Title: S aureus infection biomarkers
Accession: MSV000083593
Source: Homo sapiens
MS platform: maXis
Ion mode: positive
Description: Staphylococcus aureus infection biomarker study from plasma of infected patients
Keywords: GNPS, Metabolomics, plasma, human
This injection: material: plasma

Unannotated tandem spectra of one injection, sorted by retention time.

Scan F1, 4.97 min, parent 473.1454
166.027	26
205.021	96
266.980	69
309.125	28
351.053	22
409.174	236
410.178	63
416.265	25
417.082	100
451.072	23
473.146	999

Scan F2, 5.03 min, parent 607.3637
124.998	61
184.067	70
444.876	54
547.345	69
607.365	999

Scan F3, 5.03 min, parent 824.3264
110.071	146
120.079	715
129.101	233
130.066	73
133.059	69
136.074	141
159.090	319
173.131	102
182.079	112
185.119	60
187.071	125
199.096	66
207.113	999
208.115	238
216.098	60
235.108	349
236.109	82
241.138	66
315.123	60
355.200	89
364.161	70
382.177	69

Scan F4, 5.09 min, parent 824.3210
103.056	62
110.067	105
120.080	627
121.081	82
129.103	171
130.067	83
133.060	65
136.075	139
141.067	63
159.089	204
162.089	201
182.078	59
201.088	117
207.111	999
208.114	69
227.106	80
235.111	232
236.114	65
244.093	94
315.135	60
343.174	57
383.178	98

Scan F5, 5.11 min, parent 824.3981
110.070	87
120.080	424
129.100	216
136.073	150
144.077	88
159.093	164
162.092	83
173.097	74
207.112	999
208.113	94
227.101	67
235.106	178
267.152	64
299.102	57
310.175	129
315.135	101
331.121	82
364.163	68
382.177	75
451.159	60
451.201	58
536.272	59

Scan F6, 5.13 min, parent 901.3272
110.070	23
120.081	27
331.131	61
339.037	26
377.087	43
387.189	152
395.100	164
396.105	31
433.151	74
434.157	24
451.163	999
452.117	27
452.170	203
453.171	43

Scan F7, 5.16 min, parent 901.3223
110.074	49
120.081	87
130.063	33
159.075	38
165.028	31
207.115	70
244.092	30
310.170	38
315.122	32
331.134	194
339.033	31
387.190	176
388.206	34
395.100	218
396.106	78
433.153	69
434.168	35
451.165	999
452.167	189
453.171	38
473.142	34
495.127	42

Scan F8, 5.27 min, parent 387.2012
121.064	212
123.080	186
125.023	129
141.054	192
147.043	134
149.059	600
150.064	91
151.074	235
165.054	164
167.070	448
169.049	211
169.086	75
175.037	107
177.055	124
193.049	562
195.065	999
196.066	69
197.081	81
221.044	485
223.060	392
239.055	137
241.070	81

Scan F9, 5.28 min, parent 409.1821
123.077	233
141.056	234
151.075	485
152.079	158
167.068	695
168.072	170
169.050	403
169.089	265
179.038	236
195.065	999
196.072	420
223.058	360
224.066	269
242.105	170
243.052	278
287.044	248
333.050	175
343.125	166
353.122	175
355.141	231
371.094	263
409.181	701

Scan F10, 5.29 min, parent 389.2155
121.065	252
123.043	54
123.080	262
141.054	217
149.059	380
151.038	43
151.074	334
165.055	74
167.069	659
169.050	255
169.085	176
177.056	112
193.049	82
195.023	56
195.064	999
196.067	92
197.081	63
213.075	86
221.040	50
223.059	400
224.066	62
239.051	91

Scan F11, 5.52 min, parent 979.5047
120.079	849
129.102	497
130.052	204
136.074	814
137.079	218
147.076	253
173.128	239
201.121	212
216.097	382
223.104	190
229.115	158
230.114	192
231.099	157
234.121	163
248.125	846
262.113	162
270.141	290
398.204	619
416.215	999
417.217	194
422.210	232
440.210	410

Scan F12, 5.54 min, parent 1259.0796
120.079	107
129.100	115
130.048	62
136.074	161
147.074	90
169.097	158
226.119	47
230.112	69
248.120	381
249.125	52
252.133	49
270.144	202
288.156	64
383.195	83
398.206	207
399.199	48
416.214	999
417.216	196
440.216	184
544.282	82
702.346	95
815.431	47

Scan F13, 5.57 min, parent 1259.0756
101.072	100
120.082	139
136.073	93
147.075	130
169.098	107
216.096	56
230.115	93
231.097	59
248.122	465
249.126	59
270.145	159
283.142	54
288.154	89
311.171	84
398.175	54
398.205	133
416.211	999
417.215	246
422.206	62
440.209	141
544.268	118
702.336	70

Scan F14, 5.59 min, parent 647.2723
120.079	41
132.081	39
162.096	64
172.077	40
190.082	129
191.082	40
215.086	40
227.116	39
271.110	63
271.141	54
286.124	69
299.139	999
300.141	129
301.120	42
326.130	44
327.140	93
329.152	44
331.127	73
441.165	81
442.155	40
443.184	46
647.269	198

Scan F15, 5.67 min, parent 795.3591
83.051	28
84.081	29
120.081	70
129.102	47
159.091	50
184.077	116
185.096	32
207.111	105
233.173	28
246.125	35
277.110	28
338.940	30
409.173	999
410.179	290
411.183	45
450.199	49
461.096	35

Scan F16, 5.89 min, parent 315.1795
83.087	27
96.053	39
97.027	47
111.042	114
123.042	29
125.023	999
126.027	124
139.043	119
141.055	64
157.048	73
159.017	27
159.974	25
167.033	340
168.038	76
198.044	26
231.033	32
279.054	33

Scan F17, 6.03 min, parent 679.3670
104.109	126
105.103	31
110.077	28
120.083	62
121.083	27
144.071	28
159.091	57
171.116	40
184.071	107
207.113	58
212.113	29
310.173	28
310.201	32
341.173	30
351.113	36
351.176	999
352.179	133
353.188	161
408.088	28
494.236	30
505.238	67
677.453	191

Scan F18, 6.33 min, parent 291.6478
104.107	336
112.991	186
124.999	129
136.931	96
149.011	127
154.941	91
162.947	174
163.021	58
167.023	106
172.951	168
180.959	100
184.073	999
185.075	56
190.964	358
192.958	107
198.969	171
208.978	55
216.978	436
220.975	56
228.978	207
246.989	64
254.989	57

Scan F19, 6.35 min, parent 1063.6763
104.107	218
184.073	446
185.077	24
483.250	21
502.331	55
520.341	999
521.345	264
522.348	41
526.331	47
542.324	50
544.341	967
545.345	268
546.347	46
1063.677	213

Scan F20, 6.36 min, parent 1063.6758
104.107	316
184.074	550
185.077	38
483.250	115
484.250	22
502.330	58
520.341	999
521.344	257
522.348	50
526.330	45
542.323	238
543.326	74
544.341	942
545.345	257
546.349	49
1063.677	123

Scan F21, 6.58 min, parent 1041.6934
104.107	217
184.074	446
185.077	28
478.331	53
496.342	999
497.346	241
498.350	42
528.348	51
546.359	931
547.362	267
548.364	45
1041.696	175

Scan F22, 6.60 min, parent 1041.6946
104.107	295
184.074	639
185.077	30
258.110	24
459.253	35
478.334	56
496.342	999
497.347	253
498.345	46
518.324	97
519.335	24
522.361	29
528.348	52
544.339	71
545.347	26
546.358	940
547.360	276
548.365	48
1041.695	167

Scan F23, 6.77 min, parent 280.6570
95.083	67
104.106	341
112.987	57
119.089	55
121.024	94
125.000	207
136.932	110
149.024	999
150.024	163
151.028	78
154.946	57
162.945	126
172.951	142
184.034	60
184.075	719
185.078	65
190.966	531
192.959	58
214.967	65
216.979	550
228.983	152
240.036	64

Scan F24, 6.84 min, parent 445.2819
121.065	106
123.081	100
125.024	42
141.055	165
149.060	226
151.076	259
165.055	39
167.071	391
169.050	289
169.085	92
177.054	74
179.072	67
193.050	143
195.066	999
196.069	83
197.080	114
213.077	89
221.045	109
223.061	475
224.063	57
239.056	46
241.073	142

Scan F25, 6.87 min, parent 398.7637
86.096	127
125.000	38
133.973	39
147.000	41
163.018	217
180.962	34
181.029	48
184.076	219
190.964	33
216.978	66
295.197	35
298.106	33
313.201	75
319.195	283
320.198	92
331.211	167
332.223	45
337.208	999
338.211	191
339.201	43
339.225	70
355.215	191

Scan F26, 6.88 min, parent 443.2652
137.062	31
141.056	35
147.046	34
149.060	87
151.041	268
151.075	38
165.054	33
167.071	67
177.055	23
179.034	917
180.038	117
184.073	25
193.049	125
195.066	120
211.061	42
221.045	999
222.048	125
223.065	26
239.057	59
241.070	23
319.195	22
337.207	78

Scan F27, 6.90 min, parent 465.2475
133.101	40
151.076	45
159.119	32
166.086	42
169.088	64
184.067	45
195.066	91
197.079	49
208.040	32
213.165	31
223.057	60
241.067	53
292.304	45
293.300	35
310.316	36
391.175	32
393.189	33
409.185	149
410.207	44
411.193	36
465.252	999

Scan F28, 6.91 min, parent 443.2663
123.081	26
137.060	38
141.055	30
149.061	40
151.039	187
151.074	80
165.056	31
169.050	90
179.035	999
179.070	32
180.037	128
193.049	153
195.068	114
197.042	28
211.061	110
221.045	964
222.049	75
223.060	39
239.060	40
241.065	46
319.192	32
337.205	75

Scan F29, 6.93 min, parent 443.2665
147.036	78
149.063	111
151.038	368
151.077	52
165.053	44
169.048	88
179.035	934
180.037	146
184.063	63
193.052	291
195.067	241
197.054	49
211.058	160
221.044	999
222.050	140
223.058	45
225.042	54
239.052	76
337.211	150
339.218	64
441.232	51
441.285	56

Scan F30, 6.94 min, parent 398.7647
86.096	44
95.088	32
111.122	33
125.000	145
162.951	35
163.017	342
165.012	54
177.097	31
179.110	34
181.028	66
184.077	105
234.995	33
281.145	41
313.208	87
319.195	431
331.218	197
335.171	35
337.208	999
337.827	33
338.212	149
339.216	72
355.218	88

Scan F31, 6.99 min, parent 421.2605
99.045	62
117.069	83
129.072	58
159.082	137
163.016	67
181.102	806
182.100	105
183.081	74
183.115	125
185.097	91
199.115	533
200.113	92
209.096	316
211.075	999
212.080	64
227.108	831
228.113	133
245.117	221
253.081	91
255.103	419
367.196	67
419.272	130

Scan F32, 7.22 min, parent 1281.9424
104.107	55
184.074	999
185.077	56
506.365	26
524.373	502
525.377	137
526.378	23
758.574	442
759.578	195
760.583	82
1281.942	176

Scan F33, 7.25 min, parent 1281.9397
104.107	46
184.074	999
185.077	55
506.364	23
524.374	495
525.377	139
526.382	22
758.574	431
759.578	195
760.583	74
1281.941	161

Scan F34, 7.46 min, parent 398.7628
110.977	38
125.001	166
163.017	236
166.063	64
180.954	41
181.024	52
184.072	200
216.980	88
264.269	46
311.300	32
313.209	48
319.193	202
320.197	36
331.218	159
335.193	36
337.159	50
337.206	999
338.211	149
339.218	68
340.224	44
341.199	44
355.221	83

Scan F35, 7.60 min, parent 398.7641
86.099	43
95.082	39
107.087	36
125.000	71
162.939	37
163.016	198
179.029	39
181.030	110
184.074	306
198.964	38
216.981	92
277.976	38
313.198	52
319.194	299
321.212	55
331.217	137
332.219	45
337.207	999
338.211	173
339.216	142
355.218	150
360.218	43

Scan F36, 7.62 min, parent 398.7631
107.088	57
115.961	52
125.000	178
163.013	231
181.028	77
184.072	208
198.969	60
216.976	120
247.936	48
258.043	72
264.261	51
283.268	45
313.203	99
314.200	75
319.197	336
321.212	84
331.217	171
337.204	999
338.215	220
339.212	43
340.223	53
355.223	118

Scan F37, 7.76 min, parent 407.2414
113.895	46
125.000	83
155.005	62
163.016	96
169.015	59
184.075	322
189.006	86
201.006	67
203.019	70
215.946	45
253.071	46
258.018	44
334.168	54
354.213	45
407.242	999

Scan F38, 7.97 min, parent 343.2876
104.106	57
125.001	229
184.073	999
185.072	45
256.259	38
264.268	295
265.269	83
266.272	49

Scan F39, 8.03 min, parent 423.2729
137.004	40
149.017	35
161.022	36
163.017	176
165.020	41
170.014	38
174.994	48
180.954	36
182.990	34
184.073	395
185.080	93
189.005	101
189.046	49
201.005	54
203.026	70
213.029	41
258.012	45
261.005	42
339.217	61
343.192	67
367.189	49
423.273	999

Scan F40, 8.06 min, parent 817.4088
125.000	21
146.980	23
184.074	999
185.077	140
186.077	37
817.406	179

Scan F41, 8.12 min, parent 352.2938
86.098	42
96.081	22
98.984	23
124.998	167
184.073	999
185.076	39
186.076	23
236.240	33
256.264	31
264.269	541
265.272	113

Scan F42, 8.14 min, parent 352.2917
86.097	49
104.106	26
124.999	212
184.073	999
185.076	72
236.237	32
256.263	25
264.269	589
265.271	74

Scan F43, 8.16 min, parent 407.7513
125.000	90
137.003	82
151.005	75
157.017	87
161.016	98
163.013	273
174.987	74
176.984	97
181.029	115
183.030	71
184.075	999
185.015	199
189.005	158
191.002	95
199.028	78
203.018	84
223.025	68
256.954	76
264.270	201
265.273	72
335.192	79
337.201	77

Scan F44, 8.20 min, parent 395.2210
116.981	307
131.000	151
139.999	162
145.013	211
148.963	349
153.021	165
157.014	191
159.000	206
170.996	238
171.034	151
173.011	381
174.990	833
176.986	502
181.056	146
184.989	251
185.011	317
189.006	999
190.999	230
191.022	184
199.030	294
203.020	223
349.191	151

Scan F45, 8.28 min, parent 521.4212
104.103	83
121.065	49
124.997	44
149.060	48
167.070	198
168.076	46
175.114	47
184.073	999
185.076	63
195.042	44
199.156	41
213.075	43
216.990	46
223.061	58
223.129	64
224.138	71
241.075	64
251.129	196
252.138	61
264.274	43
465.262	58
467.259	133

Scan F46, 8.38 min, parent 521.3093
104.105	69
151.076	33
157.015	33
165.093	68
167.070	35
184.073	658
185.080	93
189.009	26
195.063	80
196.071	37
213.077	33
223.061	54
224.071	37
236.036	28
241.073	53
241.968	32
392.169	25
393.196	27
465.248	221
466.233	34
467.267	119
521.310	999

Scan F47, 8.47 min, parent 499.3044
97.103	22
104.109	18
140.068	45
165.090	100
179.036	20
184.072	101
185.069	32
205.992	21
221.037	21
264.267	22
441.241	20
443.241	54
497.283	154
499.305	999

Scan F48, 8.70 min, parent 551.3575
165.092	137
166.094	45
184.074	56
205.121	42
321.200	24
421.209	24
478.322	24
495.290	80
496.290	28
506.379	29
549.351	126
551.357	999

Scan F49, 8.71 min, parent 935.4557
101.060	16
133.086	17
145.068	51
147.023	21
147.048	146
149.041	42
177.112	50
184.035	15
184.075	66
189.092	19
191.022	16
191.071	39
193.069	37
233.121	15
299.058	17
305.982	59
306.980	17
343.081	17
504.342	19
701.410	15
933.480	17
935.452	999

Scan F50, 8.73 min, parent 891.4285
89.061	21
133.087	19
145.069	29
147.048	124
165.061	36
184.076	113
185.078	24
191.068	33
193.077	32
195.050	20
225.049	20
235.096	25
279.125	23
299.057	22
371.116	17
525.284	19
628.553	35
891.425	999

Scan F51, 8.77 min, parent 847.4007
101.061	30
125.002	21
133.083	38
145.068	41
147.046	32
184.074	999
185.078	55
191.076	23
355.067	20
478.329	29
847.400	256

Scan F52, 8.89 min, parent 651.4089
184.035	7
184.073	281
185.077	72
186.082	16
203.067	6
217.033	6
277.147	6
279.153	10
521.276	24
522.273	8
539.281	6
594.342	11
595.345	81
596.357	23
597.367	6
649.393	88
651.409	999

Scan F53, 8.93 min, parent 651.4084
151.077	37
165.092	37
184.072	999
185.073	233
593.320	46
595.350	58
649.397	302
651.412	798

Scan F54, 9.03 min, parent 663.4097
184.076	47
607.341	64
608.344	48
663.408	999

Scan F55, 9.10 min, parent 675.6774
97.101	48
111.116	48
128.107	38
135.116	74
142.123	44
149.133	86
156.138	43
163.149	42
170.154	35
184.073	713
184.169	47
185.076	54
191.179	40
198.185	51
212.201	38
240.233	36
303.305	185
304.308	44
321.315	308
322.320	65
338.342	999
339.346	238

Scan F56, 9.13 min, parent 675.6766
97.101	21
109.101	22
111.115	23
125.001	27
135.116	35
149.131	30
184.073	999
185.076	67
303.305	65
321.315	103
322.320	20
338.341	265
339.346	54

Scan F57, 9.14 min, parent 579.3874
107.083	25
165.087	29
411.210	28
465.247	60
467.261	195
468.265	43
577.372	268
579.388	999

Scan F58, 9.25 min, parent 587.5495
104.107	80
119.082	34
143.083	33
161.057	63
181.053	47
181.074	42
184.073	97
207.059	38
209.081	77
225.074	62
235.058	101
253.069	45
263.125	42
264.265	36
479.268	46
558.014	60
587.552	999

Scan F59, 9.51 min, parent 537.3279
147.117	51
165.091	51
251.050	50
253.042	839
254.048	176
256.266	55
264.268	106
265.272	73
271.057	119
281.297	72
282.280	835
283.285	142
284.290	93
309.104	999
310.110	283
311.297	89
327.115	81
365.168	957
366.172	241
421.230	145
422.232	52
499.267	316

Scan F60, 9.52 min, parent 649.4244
175.013	115
184.073	272
203.082	49
231.078	130
231.937	27
264.260	37
275.072	141
331.130	999
332.133	201
387.198	184
388.190	81
647.346	28
647.397	27
649.421	33

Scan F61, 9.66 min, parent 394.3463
134.095	172
135.096	24
149.026	47
184.074	149
322.255	28
323.258	33
394.345	999

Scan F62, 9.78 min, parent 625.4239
175.016	68
231.078	46
275.067	41
289.944	21
331.131	389
332.134	65
387.195	112
388.197	30
393.970	50
413.982	23
415.971	23
455.993	30
475.995	25
477.989	49
540.006	118
541.013	50
558.016	43
621.946	27
622.030	999
622.966	23
623.033	332

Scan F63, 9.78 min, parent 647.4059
134.091	23
184.071	167
264.265	99
282.272	34
331.134	43
335.244	29
409.178	32
645.495	35
645.547	23
647.405	999
